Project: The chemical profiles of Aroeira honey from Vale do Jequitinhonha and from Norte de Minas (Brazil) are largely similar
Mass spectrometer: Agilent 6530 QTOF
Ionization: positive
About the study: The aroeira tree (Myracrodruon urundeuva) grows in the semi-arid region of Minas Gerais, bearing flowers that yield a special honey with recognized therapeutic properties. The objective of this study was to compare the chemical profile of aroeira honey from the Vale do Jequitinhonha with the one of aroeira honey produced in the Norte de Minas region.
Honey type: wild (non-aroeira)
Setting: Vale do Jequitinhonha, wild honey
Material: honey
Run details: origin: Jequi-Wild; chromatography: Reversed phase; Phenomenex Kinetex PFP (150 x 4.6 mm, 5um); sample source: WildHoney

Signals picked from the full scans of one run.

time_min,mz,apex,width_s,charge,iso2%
1.18,121.051,4.6e4,5,1,-
1.21,391.284,4.4e3,56,-,-
1.26,106.065,8.5e3,3,1,-
1.26,149.023,1.0e5,6,1,1
1.26,381.145,6.9e3,55,-,-
1.26,121.029,4.3e3,7,1,-
1.27,922.010,2.9e4,34,1,4
1.38,106.065,5.9e3,3,-,-
1.51,106.065,6.4e3,3,-,-
1.53,138.964,4.1e3,58,1,-
1.64,242.944,5.2e3,64,-,-
1.76,106.065,6.6e3,5,1,-
1.93,301.141,2.2e4,19,1,-
1.93,106.066,5.7e3,4,-,-
2.09,110.009,1.6e4,3,-,-
2.09,120.954,7.2e3,6,1,-
2.09,102.944,5.8e3,4,-,-
2.10,136.931,1.6e4,9,-,-
2.10,118.920,1.3e4,7,-,-
2.10,182.962,4.1e3,3,-,-
2.11,182.902,1.9e4,3,-,-
2.11,169.895,1.1e4,3,-,-
2.11,413.267,5.9e3,55,-,-
2.11,172.873,4.5e3,4,-,-
2.13,116.976,6.5e3,63,1,-
2.13,106.065,6.5e3,3,-,-
2.21,959.966,1.3e4,7,1,9
2.22,429.240,1.1e4,8,-,-
2.23,317.115,4.9e3,7,-,-
2.23,114.893,8.6e3,5,-,-
2.24,122.925,3.4e4,3,-,-
2.24,112.896,1.9e4,5,-,-
2.24,206.886,1.5e4,3,-,-
2.24,274.873,1.3e4,3,-,-
2.24,212.852,6.2e3,4,-,-
2.24,264.845,5.5e3,3,-,-
2.24,336.844,4.5e3,3,-,-
2.25,290.848,2.3e4,3,-,-
2.25,292.846,6.5e3,3,-,-
2.25,280.818,5.9e3,3,-,-
2.25,124.923,5.1e3,3,-,-
2.25,282.817,4.2e3,3,-,-
2.29,162.076,3.5e4,4,1,-
2.29,144.066,9.1e3,4,1,-
2.29,202.069,5.3e3,4,-,-
2.29,180.087,4.3e3,4,-,-
2.29,380.096,3.1e5,3,1,9
2.30,324.129,2.3e5,4,1,-
2.30,306.119,1.2e5,4,1,-
2.30,364.122,9.4e4,3,1,3
2.30,288.108,1.3e4,4,1,-
2.30,175.119,6.5e3,8,-,-
2.30,542.148,6.4e3,6,1,-
2.31,342.141,6.4e5,4,1,3
2.31,319.152,4.1e4,4,-,-
2.31,224.112,4.6e3,2,-,-
2.32,504.193,6.7e4,4,1,5
2.32,206.103,3.2e4,4,1,-
2.32,318.130,2.2e4,8,-,-
2.32,188.092,5.9e3,4,-,-
2.32,176.092,4.0e3,5,-,-
2.33,326.143,1.9e4,6,1,-
2.33,300.119,9.5e3,8,-,-
2.33,320.138,8.9e3,6,-,-
2.33,312.130,7.1e3,4,1,-
2.33,282.109,5.7e3,8,-,-
2.33,136.931,5.5e3,5,-,-
2.33,526.174,5.4e3,7,-,-
2.34,278.123,6.4e3,5,-,-
2.34,296.134,4.4e3,5,-,-
2.34,260.113,4.4e3,5,-,-
2.34,278.124,5.3e3,5,-,-
2.35,280.140,4.7e3,4,-,-
2.36,265.024,9.3e3,3,-,-
2.36,238.119,6.6e3,8,1,-
2.36,445.088,6.2e3,3,-,-
2.37,385.093,1.4e4,4,1,9
2.37,452.118,4.5e3,3,-,-
2.37,415.056,4.2e3,2,-,-
2.38,266.160,1.1e5,3,1,-
2.38,219.018,1.5e4,4,-,-
2.38,497.057,4.4e3,3,-,-
2.38,451.031,4.0e3,3,-,-
2.38,279.041,3.9e3,3,-,-
2.39,337.172,4.6e4,7,-,-
2.39,338.146,3.0e4,6,1,-
2.39,428.176,1.5e4,3,1,-
2.39,154.134,1.3e4,3,-,-
2.39,301.141,1.1e4,6,-,-
2.39,332.146,1.0e4,4,-,-
2.39,435.058,8.5e3,3,1,34
2.39,174.076,7.7e3,4,-,-
2.39,348.129,7.6e3,4,1,-
2.39,290.124,6.4e3,7,-,-
2.39,270.967,6.2e3,4,-,-
2.39,274.091,5.9e3,5,-,-
2.39,295.013,5.7e3,4,-,-
2.39,198.123,5.7e3,3,-,-
2.39,471.184,5.5e3,4,1,-
2.39,488.196,5.2e3,5,1,-
